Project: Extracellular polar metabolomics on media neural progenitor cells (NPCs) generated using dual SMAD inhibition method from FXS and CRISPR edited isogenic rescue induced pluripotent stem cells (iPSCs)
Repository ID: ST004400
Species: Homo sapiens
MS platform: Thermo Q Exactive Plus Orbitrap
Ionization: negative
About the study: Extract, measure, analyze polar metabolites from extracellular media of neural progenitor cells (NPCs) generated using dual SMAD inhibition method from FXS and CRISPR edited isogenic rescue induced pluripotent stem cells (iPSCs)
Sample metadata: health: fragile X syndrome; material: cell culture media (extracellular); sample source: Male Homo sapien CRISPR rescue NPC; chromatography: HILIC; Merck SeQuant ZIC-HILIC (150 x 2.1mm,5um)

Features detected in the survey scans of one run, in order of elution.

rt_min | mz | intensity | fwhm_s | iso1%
2.82 | 83.032 | 6.1e4 | 9 | -
2.84 | 292.892 | 3.7e5 | 27 | -
2.84 | 155.946 | 2.1e5 | 40 | -
2.84 | 310.902 | 2.1e5 | 27 | -
2.84 | 286.912 | 1.5e5 | 27 | -
2.84 | 136.990 | 9.1e4 | 29 | -
2.84 | 152.038 | 7.9e4 | 19 | -
2.84 | 137.986 | 7.6e4 | 14 | -
2.84 | 174.961 | 7.6e4 | 22 | -
2.84 | 154.983 | 7.4e4 | 9 | -
2.87 | 174.954 | 3.2e5 | 40 | -
2.87 | 103.998 | 8.2e4 | 22 | -
2.87 | 164.034 | 6.9e4 | 13 | -
2.89 | 173.957 | 4.8e5 | 44 | -
2.89 | 156.943 | 1.5e5 | 37 | -
2.89 | 132.048 | 1.5e5 | 16 | -
2.89 | 210.931 | 1.1e5 | 32 | -
2.89 | 288.909 | 6.8e4 | 26 | -
2.89 | 220.101 | 5.8e4 | 12 | -
2.90 | 370.869 | 6.2e4 | 26 | 27
2.92 | 98.948 | 3.0e5 | 9 | -
2.92 | 233.924 | 1.5e5 | 37 | -
2.92 | 100.945 | 1.1e5 | 7 | -
2.92 | 130.050 | 9.3e4 | 19 | -
2.92 | 134.972 | 9.1e4 | 27 | -
2.94 | 180.015 | 1.1e5 | 12 | -
2.94 | 293.891 | 8.9e4 | 26 | -
2.95 | 259.969 | 8.1e4 | 13 | -
2.96 | 136.039 | 9.0e4 | 33 | -
2.96 | 166.050 | 8.6e4 | 47 | -
2.96 | 148.039 | 7.3e4 | 14 | -
2.96 | 139.974 | 7.3e4 | 19 | -
2.97 | 296.027 | 9.0e4 | 16 | -
2.99 | 101.059 | 4.5e5 | 67 | -
2.99 | 79.956 | 1.6e5 | 22 | -
3.01 | 297.153 | 4.1e5 | 157 | -
3.01 | 190.054 | 2.1e5 | 29 | -
3.01 | 248.582 | 7.0e4 | 7 | -
3.04 | 312.172 | 1.9e5 | 157 | -
3.04 | 155.045 | 7.5e4 | 13 | -
3.06 | 115.029 | 1.0e5 | 17 | -
3.06 | 140.071 | 6.2e4 | 9 | -
3.06 | 139.039 | 6.2e4 | 12 | -
3.08 | 121.028 | 3.7e5 | 24 | -
3.08 | 166.017 | 1.1e5 | 43 | -
3.08 | 187.081 | 7.5e4 | 7 | -
3.08 | 153.066 | 6.3e4 | 22 | -
3.11 | 114.018 | 6.5e5 | 11 | -
3.11 | 94.003 | 4.4e5 | 11 | -
3.11 | 111.055 | 3.9e5 | 11 | -
3.11 | 98.035 | 2.0e5 | 13 | -
3.11 | 97.003 | 1.9e5 | 11 | -
3.11 | 115.014 | 1.6e5 | 11 | -
3.11 | 123.030 | 1.6e5 | 9 | -
3.11 | 174.022 | 1.6e5 | 27 | -
3.11 | 84.019 | 1.5e5 | 6 | -
3.11 | 149.054 | 1.1e5 | 13 | -
3.11 | 154.061 | 1.1e5 | 9 | -
3.11 | 218.104 | 1.1e5 | 33 | -
3.11 | 190.061 | 9.9e4 | 10 | -
3.11 | 170.046 | 9.9e4 | 9 | -
3.11 | 141.029 | 9.1e4 | 11 | -
3.11 | 95.060 | 7.8e4 | 6 | -
3.11 | 231.100 | 7.8e4 | 4 | -
3.11 | 139.014 | 7.6e4 | 9 | -
3.11 | 124.014 | 7.6e4 | 6 | -
3.11 | 180.041 | 6.3e4 | 7 | -
3.11 | 415.023 | 8.3e4 | 21 | -
3.13 | 126.929 | 3.3e5 | 13 | -
3.13 | 146.054 | 2.3e5 | 16 | -
3.13 | 104.024 | 1.6e5 | 10 | -
3.13 | 100.003 | 1.2e5 | 20 | -
3.13 | 121.059 | 9.3e4 | 9 | -
3.13 | 169.061 | 8.9e4 | 6 | -
3.13 | 130.050 | 8.5e4 | 10 | -
3.13 | 143.070 | 8.3e4 | 33 | -
3.13 | 187.073 | 7.5e4 | 9 | -
3.13 | 114.934 | 7.3e4 | 6 | -
3.13 | 127.014 | 6.5e4 | 10 | -
3.13 | 308.977 | 6.5e4 | 7 | -
3.13 | 327.180 | 6.0e4 | 33 | -
3.13 | 164.071 | 5.8e4 | 6 | -
3.14 | 353.072 | 2.0e5 | 15 | -
3.14 | 527.014 | 8.2e4 | 14 | -
3.14 | 353.020 | 6.9e4 | 16 | -
3.16 | 176.020 | 6.7e5 | 16 | 30
3.16 | 128.927 | 3.3e5 | 7 | -
3.16 | 729.088 | 3.2e5 | 13 | 46
3.16 | 265.148 | 2.9e5 | 158 | -
3.16 | 131.043 | 9.7e4 | 10 | -
3.16 | 367.028 | 1.1e5 | 11 | 24
3.16 | 403.049 | 7.2e4 | 13 | -
3.16 | 369.044 | 7.0e4 | 13 | -
3.18 | 375.031 | 4.1e5 | 19 | 24
3.18 | 135.970 | 3.2e5 | 166 | -
3.18 | 352.041 | 1.9e5 | 23 | -
3.18 | 136.014 | 1.6e5 | 26 | -
3.18 | 218.068 | 1.1e5 | 16 | -
3.18 | 137.007 | 9.9e4 | 14 | -
3.18 | 119.043 | 9.4e4 | 7 | -
3.18 | 114.934 | 9.0e4 | 9 | -
3.18 | 138.055 | 7.3e4 | 6 | -
3.18 | 604.992 | 2.1e5 | 14 | 34
3.18 | 564.137 | 9.5e4 | 21 | -
3.18 | 386.955 | 5.8e4 | 17 | -
3.20 | 241.083 | 4.8e5 | 23 | -
3.20 | 76.003 | 4.8e5 | 7 | -
3.20 | 128.927 | 4.1e5 | 9 | -
3.20 | 147.030 | 2.5e5 | 17 | -
3.20 | 115.050 | 2.0e5 | 11 | -
3.20 | 94.040 | 1.7e5 | 17 | -
3.20 | 201.089 | 1.6e5 | 7 | -
3.20 | 95.060 | 1.4e5 | 4 | -
3.20 | 128.885 | 1.2e5 | 11 | -
3.20 | 73.016 | 1.2e5 | 11 | -
3.20 | 139.003 | 1.0e5 | 26 | -
3.20 | 144.019 | 9.0e4 | 7 | -
3.20 | 84.917 | 7.4e4 | 6 | -
3.20 | 207.088 | 7.4e4 | 7 | -
3.20 | 220.083 | 7.1e4 | 5 | -
3.20 | 283.131 | 6.3e4 | 7 | -
3.21 | 353.031 | 1.6e5 | 16 | 19
3.23 | 72.992 | 1.7e5 | 29 | -
3.23 | 123.901 | 1.6e5 | 69 | -
3.23 | 128.978 | 1.0e5 | 11 | -
3.25 | 126.939 | 4.5e5 | 14 | -
3.25 | 128.936 | 2.9e5 | 14 | -
3.25 | 85.945 | 2.4e5 | 13 | -
3.25 | 126.928 | 1.1e5 | 13 | -
3.25 | 72.942 | 1.1e5 | 11 | -
3.25 | 128.941 | 9.5e4 | 9 | -
3.27 | 84.945 | 1.1e5 | 6 | -
3.27 | 126.027 | 6.2e4 | 6 | -
3.30 | 272.883 | 1.2e5 | 155 | -
3.30 | 126.981 | 7.5e4 | 7 | -
3.30 | 277.060 | 5.9e4 | 24 | -
3.30 | 132.867 | 5.8e4 | 6 | -
3.32 | 108.019 | 7.3e5 | 7 | -
3.32 | 76.003 | 3.9e5 | 6 | -
3.32 | 158.046 | 3.6e5 | 17 | -
3.32 | 120.019 | 2.9e5 | 19 | -
3.32 | 158.071 | 2.3e5 | 17 | -
3.32 | 142.040 | 2.1e5 | 13 | -
3.32 | 162.030 | 1.9e5 | 17 | -
3.32 | 199.073 | 1.8e5 | 17 | -
3.32 | 98.035 | 1.8e5 | 7 | -
3.32 | 203.057 | 1.6e5 | 23 | -
3.32 | 172.070 | 1.4e5 | 14 | -
3.32 | 176.038 | 1.3e5 | 20 | -
3.32 | 106.048 | 1.1e5 | 6 | -
3.32 | 121.003 | 1.0e5 | 13 | -
3.32 | 220.083 | 1.0e5 | 3 | -
3.32 | 141.066 | 1.0e5 | 98 | -
3.32 | 135.038 | 9.8e4 | 6 | -
3.32 | 216.052 | 9.2e4 | 20 | -
3.32 | 140.071 | 7.7e4 | 30 | -
3.32 | 160.070 | 6.6e4 | 6 | -
3.35 | 172.062 | 6.9e5 | 16 | -
3.35 | 116.024 | 4.6e5 | 7 | -
3.35 | 164.046 | 4.1e5 | 7 | -
3.35 | 150.030 | 3.7e5 | 16 | -
3.35 | 191.057 | 3.5e5 | 6 | -
3.35 | 200.057 | 3.4e5 | 7 | -
3.35 | 156.056 | 3.2e5 | 14 | -
3.35 | 204.088 | 2.6e5 | 17 | -
3.35 | 188.093 | 2.5e5 | 7 | -
3.35 | 211.073 | 2.3e5 | 14 | -
3.35 | 243.100 | 2.3e5 | 4 | -
3.35 | 155.035 | 2.3e5 | 16 | -
3.35 | 176.057 | 2.3e5 | 22 | -
3.35 | 178.061 | 2.3e5 | 34 | -
3.35 | 104.024 | 2.1e5 | 6 | -
3.35 | 137.046 | 1.8e5 | 6 | -
3.35 | 169.051 | 1.8e5 | 17 | -
3.35 | 242.104 | 1.7e5 | 10 | -
3.35 | 182.046 | 1.6e5 | 27 | -
3.35 | 123.030 | 1.6e5 | 6 | -
3.35 | 108.032 | 1.4e5 | 6 | -
3.35 | 84.019 | 1.4e5 | 6 | -
3.35 | 215.093 | 1.4e5 | 44 | -
3.35 | 100.998 | 1.4e5 | 7 | -
3.35 | 178.073 | 1.3e5 | 6 | -
3.35 | 197.083 | 1.3e5 | 14 | -
3.35 | 115.029 | 1.3e5 | 6 | -
3.35 | 117.045 | 1.3e5 | 17 | -
3.35 | 96.044 | 1.2e5 | 79 | -
3.35 | 180.077 | 1.2e5 | 66 | -
3.35 | 155.045 | 1.2e5 | 7 | -
3.35 | 144.019 | 1.2e5 | 16 | -
3.35 | 189.041 | 1.1e5 | 11 | -
3.35 | 137.071 | 1.1e5 | 33 | -
3.35 | 169.061 | 1.1e5 | 26 | -
3.35 | 174.041 | 1.1e5 | 19 | -
3.35 | 186.041 | 1.1e5 | 13 | -
3.35 | 187.073 | 9.8e4 | 17 | -
3.35 | 125.071 | 9.3e4 | 19 | -
3.35 | 218.104 | 9.0e4 | 11 | -
3.35 | 146.027 | 8.9e4 | 14 | -
3.35 | 139.014 | 8.7e4 | 10 | -
3.35 | 124.014 | 8.7e4 | 9 | -
3.35 | 231.100 | 8.3e4 | 7 | -
3.35 | 192.077 | 7.4e4 | 19 | -
3.35 | 149.071 | 7.2e4 | 22 | -
3.35 | 188.046 | 6.4e4 | 6 | -
3.35 | 265.084 | 5.9e4 | 4 | -
3.37 | 124.990 | 1.9e5 | 11 | -
3.37 | 146.024 | 1.2e5 | 122 | -
3.39 | 93.033 | 6.4e5 | 168 | -
3.39 | 203.049 | 2.1e5 | 17 | -
3.39 | 117.927 | 1.3e5 | 122 | -
3.42 | 116.927 | 7.4e5 | 115 | -
3.42 | 152.034 | 1.2e5 | 96 | -
3.42 | 170.081 | 8.7e4 | 26 | -
3.42 | 187.081 | 7.6e4 | 14 | -
3.42 | 114.935 | 7.2e4 | 12 | -
3.42 | 143.070 | 6.5e4 | 6 | -
3.42 | 219.088 | 6.4e4 | 13 | -
3.44 | 84.027 | 7.5e4 | 7 | -
3.44 | 220.083 | 6.0e4 | 7 | -
3.47 | 183.066 | 3.5e5 | 63 | -
3.47 | 117.054 | 1.7e5 | 23 | -
3.47 | 109.028 | 9.0e4 | 26 | -
3.47 | 155.045 | 6.8e4 | 10 | -
3.49 | 157.991 | 1.4e5 | 14 | -
3.49 | 149.054 | 8.3e4 | 9 | -
3.49 | 238.085 | 7.9e4 | 4 | -
3.49 | 296.027 | 7.5e4 | 17 | -
3.49 | 213.012 | 5.9e4 | 9 | -
3.49 | 146.045 | 5.9e4 | 6 | -
3.49 | 199.098 | 5.7e4 | 7 | -
3.51 | 121.028 | 1.6e5 | 20 | -
3.51 | 115.029 | 9.2e4 | 12 | -
3.54 | 127.002 | 5.9e4 | 7 | -
3.54 | 73.016 | 5.7e4 | 7 | -
3.56 | 114.001 | 8.3e4 | 9 | -
3.59 | 208.065 | 1.4e5 | 17 | -
3.59 | 429.047 | 1.1e5 | 16 | 26
3.59 | 105.919 | 9.2e4 | 7 | -
3.61 | 131.035 | 6.9e5 | 6 | -
3.61 | 265.050 | 1.3e5 | 33 | -
3.61 | 139.003 | 9.2e4 | 7 | -
3.61 | 105.018 | 8.7e4 | 16 | -
3.61 | 143.070 | 7.2e4 | 9 | -
3.61 | 206.046 | 6.1e4 | 10 | -
3.66 | 93.044 | 2.1e5 | 29 | -
3.66 | 84.044 | 6.8e4 | 17 | -
3.68 | 225.089 | 3.9e5 | 51 | -
3.68 | 98.035 | 2.2e5 | 22 | -
3.68 | 108.032 | 1.2e5 | 49 | -
3.68 | 92.032 | 1.2e5 | 16 | -
3.68 | 121.059 | 1.1e5 | 6 | -
3.68 | 190.061 | 1.0e5 | 60 | -
3.68 | 126.030 | 1.0e5 | 11 | -
3.68 | 106.048 | 8.8e4 | 29 | -
3.68 | 135.038 | 8.7e4 | 6 | -
3.68 | 119.043 | 8.5e4 | 16 | -
3.68 | 106.043 | 8.4e4 | 6 | -
3.68 | 154.050 | 8.2e4 | 11 | -
3.68 | 119.975 | 7.3e4 | 10 | -
3.68 | 220.083 | 7.2e4 | 4 | -
3.71 | 121.028 | 1.8e5 | 13 | -
3.71 | 136.039 | 1.0e5 | 106 | -
3.71 | 344.130 | 9.8e4 | 9 | -
3.71 | 305.081 | 9.0e4 | 22 | -
3.71 | 306.011 | 6.8e4 | 17 | -
3.73 | 166.050 | 5.7e5 | 19 | -
3.73 | 122.060 | 1.8e5 | 16 | -
3.73 | 350.018 | 1.6e5 | 13 | 14
3.73 | 228.033 | 1.5e5 | 14 | -
3.73 | 154.983 | 8.1e4 | 9 | -
3.73 | 345.126 | 3.8e5 | 11 | 18
3.75 | 76.003 | 3.7e5 | 20 | -
3.75 | 138.055 | 3.2e5 | 19 | -
3.75 | 84.027 | 1.5e5 | 34 | -
3.75 | 216.052 | 7.5e4 | 24 | -
3.78 | 97.003 | 1.5e5 | 14 | -
3.78 | 153.066 | 8.8e4 | 39 | -
3.78 | 187.081 | 7.2e4 | 6 | -
3.78 | 217.084 | 6.3e4 | 6 | -
3.78 | 175.025 | 6.2e4 | 13 | -
3.78 | 125.071 | 6.2e4 | 14 | -
3.78 | 148.039 | 5.7e4 | 11 | -
3.80 | 147.055 | 9.7e4 | 72 | -
3.80 | 107.060 | 7.0e4 | 10 | -
3.80 | 215.057 | 6.5e4 | 11 | -
3.82 | 114.935 | 7.5e4 | 10 | -
3.82 | 179.034 | 6.1e4 | 7 | -
3.83 | 255.089 | 9.7e4 | 27 | -
3.85 | 120.995 | 5.3e5 | 89 | -
3.85 | 79.956 | 1.6e5 | 103 | -
3.85 | 122.054 | 8.5e4 | 43 | -
3.85 | 160.070 | 7.9e4 | 17 | -
3.85 | 165.018 | 6.7e4 | 6 | -
3.85 | 192.077 | 6.4e4 | 6 | -
3.85 | 134.054 | 6.4e4 | 16 | -
3.87 | 135.066 | 2.7e5 | 23 | -
3.87 | 140.045 | 1.7e5 | 22 | -
3.87 | 104.024 | 1.3e5 | 16 | -
3.87 | 94.040 | 1.3e5 | 17 | -
3.87 | 187.073 | 1.1e5 | 20 | -
3.87 | 123.030 | 9.8e4 | 10 | -
3.87 | 79.029 | 9.7e4 | 14 | -
3.87 | 84.019 | 9.6e4 | 14 | -
3.87 | 149.071 | 9.6e4 | 43 | -
3.87 | 238.021 | 8.7e4 | 22 | -
3.87 | 141.029 | 7.2e4 | 9 | -
3.87 | 206.046 | 6.3e4 | 6 | -
3.87 | 149.993 | 6.1e4 | 16 | -
3.87 | 127.014 | 6.0e4 | 6 | -
3.87 | 124.059 | 5.9e4 | 6 | -
3.90 | 213.089 | 4.8e5 | 47 | -
3.90 | 188.057 | 2.8e5 | 50 | -
3.90 | 89.013 | 2.6e5 | 42 | -
3.90 | 199.062 | 1.9e5 | 85 | -
3.90 | 205.072 | 1.8e5 | 63 | -
3.90 | 257.078 | 1.6e5 | 19 | -
3.90 | 203.057 | 1.5e5 | 62 | -
3.90 | 240.089 | 1.3e5 | 37 | -
3.90 | 137.046 | 1.2e5 | 22 | -
3.90 | 213.078 | 1.2e5 | 53 | -
3.90 | 115.029 | 1.2e5 | 39 | -
3.90 | 95.060 | 1.1e5 | 37 | -
3.90 | 154.061 | 1.1e5 | 42 | -
3.90 | 217.073 | 1.1e5 | 86 | -
3.90 | 135.038 | 1.0e5 | 14 | -
3.90 | 149.082 | 9.8e4 | 13 | -
3.90 | 189.089 | 9.3e4 | 13 | -
3.90 | 123.066 | 9.0e4 | 22 | -
3.90 | 181.051 | 9.0e4 | 13 | -
3.90 | 146.046 | 8.9e4 | 14 | -
3.90 | 165.066 | 8.8e4 | 55 | -
3.90 | 204.052 | 8.6e4 | 17 | -
3.90 | 139.014 | 8.4e4 | 29 | -
3.90 | 197.057 | 8.3e4 | 17 | -
3.90 | 188.082 | 7.9e4 | 20 | -
3.90 | 214.109 | 7.3e4 | 6 | -
3.90 | 234.099 | 7.1e4 | 11 | -
3.90 | 93.019 | 6.6e4 | 6 | -
3.90 | 252.089 | 6.0e4 | 22 | -
3.92 | 136.990 | 6.0e5 | 14 | -
3.92 | 172.070 | 1.2e5 | 42 | -
3.92 | 174.041 | 9.1e4 | 16 | -
3.92 | 188.935 | 6.1e4 | 7 | -
3.94 | 293.055 | 6.9e4 | 17 | -
3.94 | 168.077 | 6.5e4 | 9 | -
3.94 | 90.026 | 5.8e4 | 13 | -
3.97 | 107.060 | 6.6e4 | 14 | -
3.99 | 179.034 | 6.9e4 | 13 | -
4.00 | 250.003 | 5.8e4 | 11 | -
4.02 | 339.200 | 3.8e5 | 156 | -
4.02 | 121.028 | 1.8e5 | 17 | -
4.02 | 128.941 | 9.5e4 | 11 | -
4.02 | 154.050 | 6.8e4 | 14 | -
4.04 | 112.050 | 3.7e5 | 12 | -
4.04 | 154.983 | 9.6e4 | 14 | -
4.04 | 174.961 | 8.7e4 | 27 | -
4.04 | 157.086 | 7.6e4 | 66 | -
4.04 | 148.039 | 6.6e4 | 7 | -
4.06 | 126.027 | 7.1e4 | 6 | -
4.09 | 100.984 | 1.1e5 | 99 | -
4.09 | 134.972 | 9.4e4 | 73 | -
4.09 | 200.002 | 9.2e4 | 10 | -
4.11 | 149.035 | 1.3e5 | 35 | -
4.11 | 212.057 | 1.1e5 | 63 | -
4.11 | 150.041 | 1.1e5 | 109 | -
4.11 | 178.072 | 9.2e4 | 37 | -
4.11 | 154.086 | 9.1e4 | 66 | -
4.11 | 340.203 | 8.4e4 | 157 | -
4.11 | 196.994 | 8.3e4 | 9 | -
4.11 | 206.046 | 8.1e4 | 19 | -
4.11 | 139.014 | 7.0e4 | 26 | -
4.11 | 175.025 | 6.8e4 | 9 | -
4.14 | 239.105 | 1.8e5 | 51 | -
4.14 | 201.089 | 1.5e5 | 19 | -
4.14 | 170.046 | 1.4e5 | 62 | -
4.14 | 197.083 | 1.2e5 | 46 | -
4.14 | 187.073 | 1.1e5 | 20 | -
4.14 | 278.116 | 1.0e5 | 13 | -
4.14 | 192.077 | 9.2e4 | 22 | -
4.14 | 149.082 | 8.2e4 | 10 | -
4.14 | 137.054 | 8.0e4 | 9 | -
4.14 | 220.083 | 7.9e4 | 8 | -
4.14 | 117.055 | 7.0e4 | 16 | -
4.14 | 195.067 | 6.9e4 | 9 | -
4.14 | 281.116 | 6.9e4 | 7 | -
4.14 | 221.067 | 6.4e4 | 10 | -
4.14 | 226.084 | 6.3e4 | 17 | -
4.14 | 499.150 | 5.9e4 | 156 | -
4.16 | 139.061 | 6.6e4 | 10 | -
4.16 | 217.084 | 6.4e4 | 17 | -
4.18 | 115.014 | 2.2e5 | 10 | -
4.18 | 146.046 | 1.6e5 | 10 | -
4.18 | 100.998 | 1.6e5 | 12 | -
4.18 | 158.054 | 1.3e5 | 22 | -
4.18 | 189.041 | 1.3e5 | 60 | -
4.18 | 218.068 | 1.2e5 | 49 | -
4.18 | 172.051 | 1.2e5 | 62 | -
4.18 | 219.088 | 1.1e5 | 40 | -
4.18 | 119.043 | 1.0e5 | 27 | -
4.18 | 84.019 | 9.7e4 | 13 | -
